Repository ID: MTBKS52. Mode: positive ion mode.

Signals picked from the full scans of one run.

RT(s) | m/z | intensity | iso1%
879 | 507.268 | 1.4e1 | -
880 | 639.146 | 7.1e0 | -
880 | 618.602 | 6.1e0 | -
880 | 145.960 | 2.7e1 | -
880 | 659.293 | 1.7e1 | -
880 | 117.960 | 1.1e1 | -
880 | 290.612 | 1.1e1 | -
880 | 582.582 | 6.1e0 | -
880 | 574.522 | 4.1e0 | -
881 | 138.974 | 1.3e1 | -
881 | 486.501 | 4.1e0 | -
881 | 312.264 | 5.1e0 | -
882 | 141.959 | 2.0e1 | -
882 | 158.964 | 1.9e1 | -
882 | 101.508 | 1.3e1 | -
882 | 449.262 | 9.1e0 | -
883 | 102.126 | 1.3e1 | -
883 | 291.890 | 7.1e0 | -
883 | 113.972 | 7.1e0 | -
883 | 494.817 | 5.1e0 | -
883 | 541.189 | 1.3e1 | -
884 | 115.970 | 2.3e1 | -
884 | 247.897 | 7.1e0 | -
884 | 302.900 | 6.1e0 | -
884 | 663.455 | 5.1e0 | -
885 | 149.032 | 9.1e0 | -
885 | 311.262 | 1.9e1 | -
885 | 114.016 | 9.1e0 | -
886 | 505.273 | 2.1e1 | -
886 | 312.272 | 5.1e0 | -
886 | 223.992 | 3.4e1 | -
886 | 138.987 | 1.0e1 | -
886 | 101.012 | 9.1e0 | -
886 | 493.448 | 7.1e0 | -
887 | 223.995 | 3.0e1 | -
887 | 144.989 | 1.9e1 | -
887 | 142.995 | 1.9e1 | -
887 | 286.906 | 1.7e1 | -
887 | 605.599 | 9.1e0 | -
887 | 537.517 | 9.1e0 | -
887 | 485.295 | 8.1e0 | -
887 | 550.535 | 1.2e1 | -
887 | 582.600 | 8.1e0 | -
887 | 101.962 | 6.1e0 | -
888 | 483.258 | 8.1e0 | -
888 | 531.363 | 6.6e0 | -
888 | 100.958 | 6.1e0 | -
888 | 541.203 | 1.8e1 | -
888 | 285.908 | 9.1e0 | -
888 | 156.993 | 7.8e0 | -
889 | 110.019 | 2.0e1 | -
889 | 182.193 | 1.3e1 | -
889 | 649.643 | 7.1e0 | -
889 | 103.963 | 5.1e0 | -
889 | 207.008 | 5.1e0 | -
889 | 573.506 | 3.0e0 | -
889 | 158.963 | 1.6e1 | -
889 | 552.554 | 1.5e1 | -
890 | 539.199 | 2.3e1 | -
890 | 594.594 | 1.6e1 | -
890 | 620.597 | 1.3e1 | -
890 | 510.489 | 9.1e0 | -
890 | 221.994 | 5.1e0 | -
890 | 505.258 | 2.4e1 | -
891 | 494.474 | 1.8e1 | -
891 | 656.572 | 5.1e0 | -
891 | 111.974 | 5.5e0 | -
892 | 501.381 | 8.1e0 | -
892 | 608.616 | 1.4e1 | -
892 | 270.105 | 1.3e1 | -
892 | 518.456 | 9.2e0 | -
892 | 149.025 | 7.1e0 | -
893 | 564.548 | 1.9e1 | -
893 | 637.311 | 1.7e1 | -
893 | 103.955 | 5.1e0 | -
893 | 618.608 | 1.1e1 | -
893 | 468.464 | 1.0e1 | -
894 | 142.996 | 1.9e1 | -
894 | 512.530 | 1.6e1 | -
894 | 314.280 | 1.2e1 | -
894 | 100.962 | 1.0e1 | -
894 | 137.964 | 8.2e0 | -
894 | 102.092 | 6.1e0 | -
894 | 182.198 | 1.1e1 | -
894 | 153.961 | 9.1e0 | -
894 | 497.513 | 5.3e0 | -
895 | 578.562 | 1.6e1 | -
895 | 100.954 | 1.0e1 | -
896 | 141.961 | 2.5e1 | -
896 | 158.969 | 1.8e1 | -
896 | 160.988 | 6.1e0 | -
896 | 638.302 | 6.1e0 | -
896 | 539.199 | 1.8e1 | -
896 | 156.985 | 1.4e1 | -
896 | 466.438 | 1.2e1 | -
896 | 567.586 | 9.1e0 | -
897 | 178.988 | 8.1e0 | -
897 | 591.568 | 6.5e0 | -
897 | 144.986 | 3.1e1 | -
897 | 286.912 | 2.5e1 | -
897 | 470.466 | 1.0e1 | -
897 | 224.989 | 9.1e0 | -
897 | 304.891 | 5.1e0 | -
898 | 534.511 | 2.0e1 | -
898 | 622.637 | 1.3e1 | -
898 | 270.095 | 1.2e1 | -
898 | 110.522 | 7.1e0 | -
898 | 628.573 | 8.1e0 | -
899 | 541.204 | 1.5e1 | -
899 | 102.131 | 1.4e1 | -
899 | 113.521 | 8.1e0 | -
899 | 117.957 | 1.7e1 | -
899 | 610.618 | 1.0e1 | -
899 | 188.986 | 1.0e1 | -
899 | 607.603 | 9.1e0 | -
900 | 510.510 | 2.3e1 | -
900 | 565.578 | 1.0e1 | -
900 | 256.918 | 2.4e1 | -
900 | 604.579 | 1.3e1 | -
900 | 674.660 | 1.1e1 | -
900 | 109.519 | 8.1e0 | -
900 | 113.521 | 8.1e0 | -
901 | 524.529 | 2.4e1 | -
901 | 183.971 | 1.6e1 | -
901 | 535.508 | 8.7e0 | -
901 | 149.028 | 6.1e0 | -
901 | 100.960 | 1.9e1 | -
901 | 537.528 | 9.1e0 | -
901 | 273.179 | 9.0e0 | -
902 | 541.560 | 5.1e0 | -
902 | 628.598 | 1.4e1 | -
903 | 564.562 | 1.9e1 | -
903 | 102.127 | 1.3e1 | -
903 | 635.629 | 8.1e0 | -
903 | 660.694 | 7.4e0 | -
903 | 508.273 | 7.1e0 | -
903 | 138.980 | 3.7e1 | -
903 | 520.483 | 1.8e1 | -
903 | 137.972 | 1.7e1 | -
903 | 102.502 | 5.1e0 | -
904 | 102.509 | 1.4e1 | -
904 | 183.968 | 1.4e1 | -
904 | 589.560 | 1.4e1 | -
904 | 690.682 | 7.1e0 | -
904 | 154.987 | 1.0e1 | -
904 | 111.691 | 8.7e0 | -
905 | 167.992 | 2.0e1 | -
905 | 110.923 | 1.0e1 | -
905 | 645.630 | 8.1e0 | -
905 | 153.959 | 7.1e0 | -
905 | 453.794 | 2.7e1 | -
905 | 636.629 | 1.5e1 | -
905 | 447.271 | 1.1e1 | -
906 | 244.886 | 2.4e1 | -
906 | 566.565 | 2.2e1 | -
906 | 482.475 | 2.0e1 | -
906 | 574.536 | 1.9e1 | -
906 | 632.595 | 1.5e1 | -
906 | 124.969 | 9.1e0 | -
906 | 558.505 | 8.1e0 | -
907 | 552.558 | 2.2e1 | -
907 | 548.518 | 2.1e1 | -
907 | 546.511 | 1.8e1 | -
907 | 285.921 | 1.5e1 | -
907 | 286.913 | 2.5e1 | -
907 | 621.611 | 1.4e1 | -
908 | 536.516 | 2.6e1 | -
908 | 114.018 | 2.5e1 | -
908 | 356.831 | 1.3e1 | -
908 | 601.537 | 4.2e0 | -
908 | 101.011 | 3.6e1 | -
908 | 590.571 | 1.5e1 | -
909 | 576.547 | 2.1e1 | -
909 | 131.534 | 7.1e0 | -
909 | 137.965 | 1.5e1 | -
909 | 602.562 | 1.4e1 | -
909 | 447.256 | 1.1e1 | -
910 | 113.968 | 1.9e1 | -
910 | 539.542 | 9.1e0 | -
910 | 494.814 | 2.1e1 | -
910 | 620.621 | 2.0e1 | -
910 | 111.281 | 1.2e1 | -
910 | 124.966 | 1.0e1 | -
911 | 110.020 | 2.9e1 | -
911 | 522.508 | 2.2e1 | -
911 | 167.990 | 2.0e1 | -
911 | 604.575 | 1.7e1 | -
911 | 149.023 | 1.5e1 | -
911 | 569.578 | 1.0e1 | -
911 | 100.959 | 2.2e1 | -
911 | 113.518 | 1.6e1 | -
911 | 484.483 | 1.6e1 | -
911 | 498.496 | 1.1e1 | -
912 | 524.520 | 2.9e1 | -
912 | 574.539 | 1.9e1 | -
912 | 137.971 | 1.6e1 | -
912 | 619.596 | 1.3e1 | -
912 | 538.543 | 2.6e1 | -
912 | 156.996 | 2.0e1 | -
912 | 624.645 | 1.4e1 | -
912 | 716.199 | 1.2e1 | -
913 | 142.991 | 3.2e1 | -
913 | 146.983 | 2.6e1 | -
913 | 651.654 | 1.2e1 | -
913 | 125.971 | 1.2e1 | -
913 | 704.704 | 8.1e0 | -
913 | 109.517 | 8.1e0 | -
913 | 138.984 | 3.0e1 | -
913 | 564.561 | 2.7e1 | -
913 | 507.277 | 2.4e1 | -
913 | 117.960 | 2.0e1 | -
913 | 662.660 | 1.9e1 | -
913 | 603.569 | 1.0e1 | -
914 | 594.591 | 2.0e1 | -
914 | 635.640 | 1.1e1 | -
914 | 112.457 | 9.6e0 | -
914 | 182.195 | 9.1e0 | -
914 | 623.672 | 8.1e0 | -
914 | 160.977 | 8.1e0 | -
914 | 548.528 | 2.4e1 | -
914 | 520.490 | 2.1e1 | -
914 | 552.548 | 2.0e1 | -
914 | 102.132 | 1.8e1 | -
914 | 154.976 | 1.3e1 | -
914 | 665.687 | 8.8e0 | -
914 | 468.470 | 8.1e0 | -
914 | 481.456 | 7.1e0 | -
915 | 147.952 | 1.5e1 | -
915 | 453.792 | 2.5e1 | -
915 | 660.641 | 1.9e1 | -
915 | 632.619 | 1.7e1 | -
915 | 302.894 | 1.4e1 | -
915 | 109.521 | 1.0e1 | -
915 | 136.020 | 8.1e0 | -
916 | 117.964 | 2.6e1 | -
916 | 540.554 | 2.6e1 | -
916 | 258.916 | 2.2e1 | -
916 | 498.504 | 1.9e1 | -
916 | 607.591 | 1.6e1 | -
916 | 124.968 | 1.2e1 | -
916 | 111.281 | 9.1e0 | -
916 | 521.493 | 8.7e0 | -
916 | 638.652 | 2.4e1 | -
916 | 646.635 | 1.7e1 | -
916 | 182.189 | 1.4e1 | -
916 | 112.115 | 9.5e0 | -
916 | 112.271 | 5.3e0 | -
917 | 550.532 | 2.8e1 | -
917 | 630.591 | 1.4e1 | -
917 | 575.540 | 1.0e1 | -
917 | 580.588 | 2.1e1 | -
917 | 534.502 | 2.1e1 | -
917 | 313.905 | 1.8e1 | -
917 | 546.512 | 1.8e1 | -
917 | 591.565 | 1.5e1 | -
917 | 569.189 | 1.4e1 | -
917 | 354.940 | 1.1e1 | -
917 | 112.086 | 7.7e0 | -
918 | 510.504 | 2.9e1 | 35
918 | 560.138 | 2.6e1 | -
918 | 582.222 | 2.4e1 | -
918 | 207.020 | 1.3e1 | -
918 | 246.889 | 1.2e1 | -
918 | 712.667 | 9.1e0 | -
918 | 138.980 | 3.4e1 | -
918 | 566.573 | 3.2e1 | -
918 | 606.609 | 2.2e1 | -
918 | 494.827 | 2.0e1 | -
918 | 604.581 | 1.9e1 | -
918 | 602.586 | 1.7e1 | -
918 | 506.468 | 1.1e1 | -
919 | 648.626 | 1.8e1 | -
919 | 676.657 | 1.7e1 | -
919 | 555.573 | 1.0e1 | -
919 | 637.664 | 9.1e0 | -
919 | 647.623 | 9.1e0 | -
919 | 524.520 | 2.8e1 | -
919 | 110.020 | 2.3e1 | -
919 | 183.966 | 1.6e1 | -
919 | 495.453 | 1.1e1 | -
920 | 338.344 | 2.6e1 | -
920 | 137.965 | 1.5e1 | -
920 | 548.517 | 2.9e1 | -
920 | 110.521 | 9.1e0 | -
920 | 112.967 | 8.6e0 | -
921 | 512.522 | 2.0e1 | -
921 | 716.192 | 1.2e1 | -
921 | 136.031 | 1.0e1 | -
921 | 554.568 | 2.6e1 | -
921 | 648.642 | 2.4e1 | -
921 | 286.907 | 2.0e1 | -
921 | 588.558 | 1.8e1 | -
921 | 549.529 | 1.4e1 | -
921 | 301.152 | 1.0e1 | -
921 | 698.663 | 1.0e1 | -
921 | 352.324 | 6.1e0 | -
922 | 103.959 | 1.7e1 | -
922 | 354.937 | 8.8e0 | -
922 | 706.646 | 5.6e0 | -
922 | 548.509 | 2.2e1 | -
922 | 553.543 | 1.6e1 | -
922 | 109.521 | 1.0e1 | -
922 | 102.015 | 5.1e0 | -
923 | 576.537 | 2.3e1 | -
923 | 660.652 | 1.9e1 | -
923 | 258.907 | 1.4e1 | -
923 | 606.602 | 2.9e1 | -
923 | 313.907 | 1.5e1 | -
923 | 490.443 | 8.1e0 | -
924 | 256.922 | 2.2e1 | -
924 | 507.279 | 2.0e1 | -
924 | 520.484 | 2.0e1 | -
924 | 158.964 | 1.7e1 | -
924 | 540.553 | 2.5e1 | -
924 | 658.622 | 1.6e1 | -
924 | 555.548 | 1.0e1 | -
924 | 528.551 | 8.1e0 | -
924 | 643.627 | 7.1e0 | -
925 | 138.984 | 2.7e1 | -
925 | 700.682 | 1.4e1 | -
925 | 183.968 | 1.3e1 | -
925 | 689.682 | 8.1e0 | -
925 | 592.583 | 3.2e1 | -
925 | 142.991 | 3.2e1 | -
925 | 146.984 | 2.8e1 | -
925 | 608.602 | 2.5e1 | -
925 | 114.016 | 2.3e1 | -
925 | 629.601 | 1.6e1 | -
925 | 112.969 | 1.5e1 | -
926 | 568.596 | 2.0e1 | -
926 | 496.491 | 1.9e1 | -
926 | 642.605 | 1.6e1 | -
926 | 673.640 | 1.1e1 | -
926 | 715.201 | 1.8e1 | -
926 | 565.559 | 1.8e1 | -
926 | 556.576 | 8.4e0 | -
926 | 705.709 | 6.1e0 | -
927 | 453.789 | 2.8e1 | -
927 | 632.612 | 2.5e1 | -
927 | 494.813 | 1.5e1 | -
927 | 653.685 | 1.1e1 | -
927 | 109.521 | 9.1e0 | -
927 | 111.601 | 5.4e0 | -
927 | 576.546 | 2.4e1 | -
927 | 648.653 | 2.3e1 | -
927 | 508.492 | 2.3e1 | -
928 | 566.570 | 3.0e1 | -
928 | 101.969 | 9.1e0 | -
928 | 560.514 | 2.4e1 | -
928 | 551.548 | 2.3e1 | -
928 | 313.283 | 1.7e1 | -
928 | 690.683 | 1.1e1 | -
929 | 101.509 | 3.3e1 | -
929 | 574.535 | 2.5e1 | -
929 | 586.528 | 2.1e1 | -
929 | 560.524 | 2.0e1 | -
929 | 224.992 | 1.1e1 | -
930 | 636.638 | 3.1e1 | -
930 | 286.908 | 2.8e1 | -
930 | 610.621 | 2.6e1 | -
930 | 510.507 | 2.6e1 | -
930 | 100.961 | 1.9e1 | -
930 | 522.506 | 2.9e1 | -
930 | 594.599 | 2.8e1 | -
930 | 182.197 | 1.5e1 | -
931 | 680.686 | 1.4e1 | -
931 | 590.573 | 2.8e1 | -
931 | 534.510 | 2.7e1 | -
931 | 568.582 | 2.5e1 | -
931 | 648.640 | 2.4e1 | -
931 | 602.575 | 2.2e1 | -
931 | 554.569 | 2.2e1 | -
931 | 600.572 | 1.9e1 | -
931 | 646.619 | 1.8e1 | -
931 | 102.094 | 1.0e1 | -
932 | 589.555 | 1.5e1 | -
932 | 536.518 | 3.3e1 | -
932 | 142.994 | 3.0e1 | -
932 | 496.491 | 2.3e1 | -
932 | 542.561 | 1.6e1 | -
932 | 183.963 | 1.2e1 | -
933 | 256.917 | 1.9e1 | -
933 | 548.522 | 2.7e1 | -
933 | 616.589 | 2.6e1 | -
933 | 928.235 | 1.3e1 | -
933 | 112.090 | 1.1e1 | -
933 | 671.630 | 9.1e0 | -
934 | 562.536 | 3.3e1 | -
934 | 582.601 | 2.4e1 | -
934 | 662.648 | 2.2e1 | -
934 | 182.191 | 1.7e1 | -
934 | 256.269 | 5.8e0 | -
934 | 927.244 | 1.8e1 | -
934 | 654.593 | 1.3e1 | -
934 | 655.634 | 8.2e0 | -
935 | 594.593 | 3.5e1 | 52
935 | 494.460 | 1.5e1 | -
935 | 530.474 | 1.4e1 | -
935 | 528.555 | 1.1e1 | -
935 | 113.516 | 1.1e1 | -
